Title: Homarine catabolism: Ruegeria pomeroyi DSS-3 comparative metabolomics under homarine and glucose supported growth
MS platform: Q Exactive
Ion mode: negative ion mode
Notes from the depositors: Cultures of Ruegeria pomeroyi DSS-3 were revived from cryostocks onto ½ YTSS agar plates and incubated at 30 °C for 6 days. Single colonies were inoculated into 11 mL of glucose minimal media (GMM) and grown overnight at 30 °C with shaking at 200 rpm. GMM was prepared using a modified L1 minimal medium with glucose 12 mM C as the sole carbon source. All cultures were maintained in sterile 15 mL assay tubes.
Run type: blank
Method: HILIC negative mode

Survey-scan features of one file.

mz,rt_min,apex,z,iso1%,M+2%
135.9699,0.64,4.1e4,-,-,-
120.0192,0.64,3.5e4,-,-,-
135.0302,0.64,3.4e4,-,-,-
150.0299,0.64,3.3e4,-,-,-
61.0168,0.66,1.3e5,-,-,-
292.1918,0.66,7.6e4,-,-,-
61.0037,0.66,4.2e4,-,-,-
227.4635,0.66,3.4e4,-,-,-
101.0343,0.66,3.3e4,-,-,-
214.0810,0.67,8.6e4,-,-,-
228.9315,0.71,4.1e4,-,-,-
61.0256,0.72,3.5e4,-,-,-
204.9126,0.72,3.4e4,-,-,-
190.0727,0.76,4.1e4,-,-,-
250.1447,0.77,6.6e4,-,-,-
84.0191,0.77,5.6e4,-,-,-
227.4588,0.77,3.3e4,-,-,-
473.2824,0.79,1.1e5,-,-,-
162.9591,0.79,4.5e4,-,-,-
139.9744,0.79,3.1e4,-,-,-
185.0822,0.80,3.5e4,-,-,-
236.1244,0.80,3.1e4,-,-,-
339.1995,0.80,3.0e4,-,-,-
98.0347,0.84,3.8e4,-,-,-
184.0621,0.84,3.7e4,-,-,-
95.0602,0.84,2.9e4,-,-,-
213.0881,0.85,4.2e4,-,-,-
206.0462,0.85,4.0e4,-,-,-
157.0861,0.85,2.9e4,-,-,-
92.0322,0.89,3.3e4,-,-,-
156.0557,0.89,2.9e4,-,-,-
200.0935,0.90,4.3e4,-,-,-
133.0589,0.90,4.1e4,-,-,-
94.0285,0.90,3.9e4,-,-,-
76.9867,0.90,3.9e4,-,-,-
108.0384,0.90,3.6e4,-,-,-
123.9009,0.92,3.3e4,-,-,-
227.4495,0.92,3.0e4,-,-,-
204.9127,0.95,3.1e4,-,-,-
164.0820,0.95,3.0e4,-,-,-
117.9275,0.97,8.6e4,-,-,-
258.9210,0.97,4.1e4,-,-,-
339.1996,0.97,3.4e4,-,-,-
126.0297,0.97,2.9e4,-,-,-
188.9386,1.02,3.9e4,-,-,-
241.2169,1.02,3.7e4,-,-,-
174.9539,1.02,3.5e4,-,-,-
272.0186,1.04,3.4e4,-,-,-
130.0400,1.05,1.6e5,-,-,-
76.9868,1.05,5.6e4,-,-,-
123.0664,1.05,4.9e4,-,-,-
104.0242,1.05,3.6e4,-,-,-
135.0665,1.07,9.3e4,-,-,-
173.0458,1.07,4.1e4,-,-,-
119.0239,1.07,4.0e4,-,-,-
227.4405,1.08,3.3e4,-,-,-
214.0799,1.10,8.3e4,-,-,-
84.0271,1.10,4.1e4,-,-,-
139.0502,1.10,3.7e4,-,-,-
61.0358,1.12,8.5e4,-,-,-
63.9994,1.12,5.5e4,-,-,-
164.0344,1.12,3.5e4,-,-,-
61.0168,1.15,9.3e4,-,-,-
227.4370,1.17,3.9e4,-,-,-
157.0112,1.17,3.3e4,-,-,-
297.1527,1.20,3.6e4,-,-,-
479.0697,1.21,4.0e4,-,-,-
165.0400,1.23,6.0e4,-,-,-
174.0776,1.23,3.0e4,-,-,-
426.9677,1.24,1.3e5,-,-,-
465.0398,1.24,6.1e4,-,-,-
474.2859,1.24,4.7e4,-,-,-
481.0348,1.26,8.3e4,-,-,-
683.2764,1.26,5.6e4,-,-,-
429.0724,1.26,5.3e4,-,-,-
239.0593,1.26,4.5e4,-,-,-
611.2551,1.27,2.4e5,1,37,-
401.0272,1.27,1.2e5,-,-,-
298.9428,1.29,2.7e5,-,-,-
481.3376,1.29,6.0e4,-,-,-
69.0081,1.29,5.3e4,-,-,-
379.0759,1.29,4.9e4,-,-,-
415.0573,1.29,4.5e4,-,-,-
539.3806,1.29,3.0e4,-,-,-
417.0223,1.30,1.7e5,1,15,-
315.0636,1.30,1.7e5,1,13,-
365.0601,1.30,1.7e5,-,-,-
265.1479,1.30,4.4e4,-,-,-
302.0514,1.30,4.1e4,-,-,-
381.0212,1.32,5.3e4,-,-,-
265.1572,1.32,4.0e4,-,-,-
227.4294,1.32,3.6e4,-,-,-
134.8935,1.32,3.3e4,-,-,-
84.0191,1.33,4.4e4,-,-,-
187.0617,1.33,3.7e4,-,-,-
301.0478,1.35,2.6e5,-,-,-
107.0431,1.35,1.6e5,-,-,-
287.0322,1.35,1.3e5,-,-,-
337.0150,1.35,1.1e5,-,-,-
168.9885,1.35,1.1e5,-,-,-
381.0554,1.35,4.6e4,-,-,-
359.1499,1.35,3.9e4,-,-,-
76.9867,1.35,3.6e4,-,-,-
190.0727,1.35,3.1e4,-,-,-
61.0163,1.36,1.0e5,-,-,-
212.9787,1.36,7.5e4,-,-,-
197.1540,1.36,5.3e4,-,-,-
391.1246,1.36,4.7e4,-,-,-
323.1863,1.36,3.0e4,-,-,-
293.1758,1.38,2.7e5,1,20,-
353.0098,1.38,1.9e5,-,-,-
237.0351,1.38,1.8e5,-,-,-
248.0798,1.38,1.2e5,-,-,-
224.0559,1.38,1.0e5,-,-,-
309.1708,1.38,3.9e4,-,-,-
387.1691,1.38,3.8e4,-,-,-
82.9597,1.38,3.8e4,-,-,-
251.0509,1.38,3.6e4,-,-,-
227.4238,1.38,3.5e4,-,-,-
401.0877,1.39,1.5e5,-,-,-
273.0027,1.39,8.2e4,-,-,-
241.1442,1.39,8.0e4,-,-,-
315.1600,1.39,4.5e4,-,-,-
331.0582,1.39,3.5e4,-,-,-
539.2339,1.39,3.2e4,-,-,-
317.1757,1.39,3.0e4,-,-,-
329.1277,1.41,4.0e4,-,-,-
329.1393,1.41,3.7e4,-,-,-
173.0458,1.42,4.3e4,-,-,-
331.1550,1.42,3.3e4,-,-,-
132.0192,1.42,3.0e4,-,-,-
241.0717,1.44,6.8e4,-,-,-
423.2962,1.44,6.4e4,-,-,-
187.1332,1.44,4.7e4,-,-,-
347.1861,1.44,4.5e4,-,-,-
248.5813,1.44,4.4e4,-,-,-
363.2388,1.44,4.2e4,-,-,-
345.1707,1.44,4.1e4,-,-,-
61.0257,1.44,3.6e4,-,-,-
329.1757,1.44,3.5e4,-,-,-
203.0130,1.44,3.5e4,-,-,-
343.1550,1.44,3.3e4,-,-,-
331.1914,1.44,3.2e4,-,-,-
347.1500,1.44,3.1e4,-,-,-
171.1382,1.45,2.0e5,1,15,-
319.1034,1.45,1.1e5,-,-,-
71.0125,1.45,6.4e4,-,-,-
61.0031,1.45,5.5e4,-,-,-
162.9814,1.45,5.1e4,-,-,-
317.0427,1.45,4.6e4,-,-,-
207.0657,1.45,3.8e4,-,-,-
193.1074,1.45,3.4e4,-,-,-
107.0238,1.47,1.1e5,-,-,-
185.1539,1.47,4.2e4,-,-,-
215.1647,1.47,3.5e4,-,-,-
61.0166,1.48,1.3e5,-,-,-
365.2542,1.48,7.4e4,-,-,-
213.1491,1.48,4.9e4,-,-,-
67.0288,1.48,4.5e4,-,-,-
402.0909,1.48,3.7e4,-,-,-
227.4208,1.48,3.7e4,-,-,-
333.1706,1.48,3.3e4,-,-,-
126.0297,1.48,3.0e4,-,-,-
173.1175,1.50,1.2e5,-,-,-
225.1128,1.50,4.1e4,-,-,-
337.3306,1.50,3.6e4,-,-,-
307.2125,1.50,3.3e4,-,-,-
207.0293,1.50,3.2e4,-,-,-
349.1653,1.50,2.9e4,-,-,-
89.0132,1.51,6.3e4,-,-,-
253.1443,1.51,6.1e4,-,-,-
108.0384,1.51,4.2e4,-,-,-
191.0929,1.51,3.6e4,-,-,-
120.0191,1.51,3.5e4,-,-,-
305.1970,1.51,3.2e4,-,-,-
164.0820,1.51,3.1e4,-,-,-
288.9975,1.53,1.7e5,-,-,-
199.1334,1.53,1.1e5,-,-,-
173.0047,1.53,6.1e4,-,-,-
221.0814,1.53,5.0e4,-,-,-
313.1443,1.53,4.7e4,-,-,-
427.0913,1.55,3.4e4,-,-,-
339.1998,1.55,3.0e4,-,-,-
130.0400,1.56,1.7e5,-,-,-
319.1397,1.56,1.7e5,1,23,-
199.0971,1.56,4.1e4,-,-,-
92.0322,1.56,3.1e4,-,-,-
159.1017,1.58,4.9e4,-,-,-
271.0857,1.58,4.4e4,-,-,-
100.0028,1.58,3.4e4,-,-,-
239.0922,1.59,3.7e4,-,-,-
201.1126,1.59,3.3e4,-,-,-
185.1175,1.61,7.8e4,-,-,-
277.1445,1.61,3.3e4,-,-,-
241.2169,1.61,3.2e4,-,-,-
227.0920,1.62,1.3e5,-,-,-
173.0224,1.62,5.3e4,-,-,-
103.0388,1.62,4.8e4,-,-,-
258.9210,1.62,4.5e4,-,-,-
66.0085,1.64,1.1e5,-,-,-
179.0341,1.64,7.7e4,-,-,-
227.4159,1.64,3.9e4,-,-,-
105.0446,1.65,3.0e5,-,-,-
131.0352,1.65,3.0e5,-,-,-
130.0399,1.65,2.8e5,-,-,-
148.0506,1.65,2.8e5,-,-,-
147.0666,1.65,2.8e5,-,-,-
122.0348,1.65,2.6e5,-,-,-
136.0505,1.65,2.6e5,-,-,-
135.0665,1.65,2.5e5,-,-,-
150.0663,1.65,2.5e5,-,-,-
171.0668,1.65,2.4e5,-,-,-
123.0552,1.65,2.3e5,-,-,-
175.0617,1.65,2.3e5,-,-,-
157.0510,1.65,2.3e5,-,-,-
159.0667,1.65,2.2e5,-,-,-
186.0777,1.65,2.0e5,-,-,-
119.0239,1.65,1.6e5,-,-,-
124.0504,1.65,1.5e5,-,-,-
177.0773,1.65,1.5e5,-,-,-
162.0663,1.65,1.4e5,-,-,-
189.0774,1.65,1.4e5,-,-,-
146.0713,1.65,1.3e5,-,-,-
90.0085,1.65,1.3e5,-,-,-
108.0555,1.65,1.2e5,-,-,-
138.0662,1.65,1.2e5,-,-,-
93.0082,1.65,1.1e5,-,-,-
173.0824,1.65,1.1e5,-,-,-
144.0557,1.65,1.0e5,-,-,-
172.0620,1.65,1.0e5,-,-,-
198.0778,1.65,1.0e5,-,-,-
190.0726,1.65,9.9e4,-,-,-
149.0458,1.65,9.8e4,-,-,-
121.0396,1.65,9.5e4,-,-,-
133.0396,1.65,9.3e4,-,-,-
135.0553,1.65,8.8e4,-,-,-
160.0507,1.65,8.7e4,-,-,-
116.0242,1.65,8.4e4,-,-,-
216.0885,1.65,8.2e4,-,-,-
202.0727,1.65,8.2e4,-,-,-
162.0776,1.65,8.2e4,-,-,-
164.0457,1.65,8.0e4,-,-,-
146.0349,1.65,7.9e4,-,-,-
197.0813,1.65,7.4e4,-,-,-
161.0823,1.65,6.9e4,-,-,-
69.0081,1.65,6.8e4,-,-,-
123.0188,1.65,6.7e4,-,-,-
225.0890,1.65,6.7e4,-,-,-
187.0615,1.65,6.5e4,-,-,-
173.0459,1.65,6.5e4,-,-,-
123.0664,1.65,6.2e4,-,-,-
148.0619,1.65,6.0e4,-,-,-
210.0779,1.65,5.9e4,-,-,-
165.0401,1.65,5.7e4,-,-,-
150.0299,1.65,5.5e4,-,-,-
94.0285,1.65,5.4e4,-,-,-
76.9867,1.65,5.3e4,-,-,-
204.0885,1.65,5.2e4,-,-,-
84.0191,1.65,4.4e4,-,-,-
184.0620,1.65,4.2e4,-,-,-
267.1239,1.65,3.7e4,-,-,-
221.1179,1.65,3.4e4,-,-,-
181.0501,1.65,3.3e4,-,-,-
104.0241,1.65,3.1e4,-,-,-
115.0500,1.65,2.9e4,-,-,-
265.1572,1.67,3.6e4,-,-,-
153.0911,1.67,3.4e4,-,-,-
61.0055,1.67,3.2e4,-,-,-
61.0170,1.68,1.1e5,-,-,-
155.0864,1.68,4.5e4,-,-,-
275.1138,1.68,3.0e4,-,-,-
159.0065,1.70,5.6e4,-,-,-
225.0764,1.70,4.1e4,-,-,-
164.0343,1.70,3.1e4,-,-,-
242.1759,1.71,3.3e5,1,17,-
113.0756,1.71,1.1e5,-,-,-
61.0357,1.73,8.3e4,-,-,-
165.0187,1.73,5.3e4,-,-,-
107.0355,1.74,3.2e5,-,-,-
214.9682,1.74,3.9e4,-,-,-
329.1242,1.74,3.0e4,-,-,-
222.0041,1.74,3.0e4,-,-,-
171.1018,1.76,2.7e5,1,10,-
333.1192,1.76,1.1e5,-,-,-
145.0859,1.76,6.2e4,-,-,-
225.1127,1.76,3.9e4,-,-,-
139.9745,1.77,3.6e4,-,-,-
123.9008,1.77,3.1e4,-,-,-
227.4101,1.79,3.1e4,-,-,-
207.0115,1.81,2.6e5,1,11,-
273.0980,1.81,5.1e4,-,-,-
155.0703,1.82,3.9e4,-,-,-
126.9039,1.82,3.3e4,-,-,-
212.0052,1.82,3.3e4,-,-,-
68.9944,1.84,6.8e4,-,-,-
225.0071,1.84,5.5e4,-,-,-
375.1296,1.84,4.5e4,-,-,-
61.0137,1.84,4.5e4,-,-,-
118.0035,1.84,3.8e4,-,-,-
159.0837,1.85,2.4e5,1,9,-
152.0166,1.85,6.1e4,-,-,-
228.1602,1.85,5.1e4,-,-,-
218.9963,1.87,4.5e4,-,-,-
187.1332,1.87,4.5e4,-,-,-
255.0873,1.89,7.4e4,-,-,-
196.0100,1.89,6.2e4,-,-,-
122.9664,1.89,3.3e4,-,-,-
95.9789,1.90,3.3e5,-,-,-
61.0037,1.90,5.3e4,-,-,-
202.0728,1.90,4.8e4,-,-,-
119.0239,1.90,4.1e4,-,-,-
140.0454,1.90,3.6e4,-,-,-
61.0083,1.90,3.3e4,-,-,-
156.0558,1.90,3.0e4,-,-,-
117.0909,1.92,4.9e4,-,-,-
118.9030,1.92,4.2e4,-,-,-
227.4058,1.92,3.5e4,-,-,-
169.0861,1.92,3.2e4,-,-,-
224.9845,1.93,3.4e5,-,-,-
199.0063,1.93,1.4e5,-,-,-
183.1019,1.93,1.3e5,-,-,-
154.0863,1.93,8.0e4,-,-,-
61.0141,1.93,5.6e4,-,-,-
211.0970,1.93,4.4e4,-,-,-
129.0293,1.93,3.2e4,-,-,-
305.1242,1.95,6.0e4,-,-,-
157.0111,1.95,3.6e4,-,-,-
65.9972,1.97,2.3e5,-,-,-
136.0505,1.97,2.2e5,-,-,-
66.0084,1.97,1.8e5,-,-,-
111.0551,1.97,1.4e5,-,-,-
108.0191,1.97,1.1e5,-,-,-
198.0778,1.97,8.1e4,-,-,-
296.1420,1.97,6.7e4,-,-,-
174.0776,1.97,6.6e4,-,-,-
123.0664,1.97,6.6e4,-,-,-
188.0923,1.97,6.0e4,-,-,-
184.0620,1.97,5.9e4,-,-,-
169.0133,1.97,5.3e4,-,-,-
98.0347,1.97,5.2e4,-,-,-
84.0442,1.97,4.4e4,-,-,-
160.0619,1.97,3.7e4,-,-,-
133.0396,1.97,3.7e4,-,-,-
164.0648,1.97,3.6e4,-,-,-
72.9918,1.97,3.5e4,-,-,-
180.0328,1.98,2.6e5,-,-,-
148.0696,1.98,1.4e5,-,-,-
163.0391,1.98,1.0e5,-,-,-
159.1017,1.98,5.4e4,-,-,-
248.0797,1.98,4.7e4,-,-,-
227.4015,1.98,3.7e4,-,-,-
215.0921,1.98,3.4e4,-,-,-
236.1244,1.98,3.0e4,-,-,-
61.0163,2.00,1.0e5,-,-,-
182.0754,2.00,5.0e4,-,-,-
146.0237,2.00,4.5e4,-,-,-
150.0825,2.00,3.4e4,-,-,-
138.0186,2.01,2.1e5,-,-,-
171.0113,2.01,1.7e5,-,-,-
61.0361,2.01,7.7e4,-,-,-
109.0508,2.01,3.3e4,-,-,-
61.0165,2.03,9.9e4,-,-,-
183.0815,2.03,8.9e4,-,-,-
67.0289,2.03,6.7e4,-,-,-
373.0809,2.03,6.6e4,-,-,-
164.0343,2.03,6.4e4,-,-,-
125.0757,2.03,4.9e4,-,-,-
228.0887,2.03,3.1e4,-,-,-
169.0658,2.05,1.3e5,-,-,-
215.0556,2.05,4.1e4,-,-,-
153.0708,2.05,3.2e4,-,-,-
131.0702,2.06,1.2e5,-,-,-
183.0665,2.06,5.2e4,-,-,-
210.0779,2.06,3.9e4,-,-,-
257.2394,2.06,3.0e4,-,-,-
292.8915,2.06,3.0e4,-,-,-
157.0861,2.08,9.1e4,-,-,-
213.0433,2.08,7.1e4,-,-,-
94.0285,2.08,4.5e4,-,-,-
135.0440,2.09,1.5e5,-,-,-
89.0132,2.09,4.9e4,-,-,-
297.0285,2.09,4.4e4,-,-,-
214.1442,2.09,4.0e4,-,-,-
245.1029,2.09,3.8e4,-,-,-
61.0037,2.09,3.8e4,-,-,-
146.0349,2.11,5.6e4,-,-,-
135.0553,2.11,5.2e4,-,-,-
141.0185,2.11,4.3e4,-,-,-
191.0930,2.11,3.5e4,-,-,-
156.0558,2.11,3.5e4,-,-,-
204.0887,2.11,3.4e4,-,-,-
139.0026,2.11,3.3e4,-,-,-
363.1299,2.12,7.4e4,-,-,-
193.1075,2.12,4.6e4,-,-,-
107.0368,2.12,3.3e4,-,-,-
265.1572,2.12,3.0e4,-,-,-
173.0821,2.14,1.0e5,-,-,-
185.0814,2.15,7.7e4,-,-,-
173.1175,2.15,4.5e4,-,-,-
169.0078,2.17,3.4e5,-,-,-
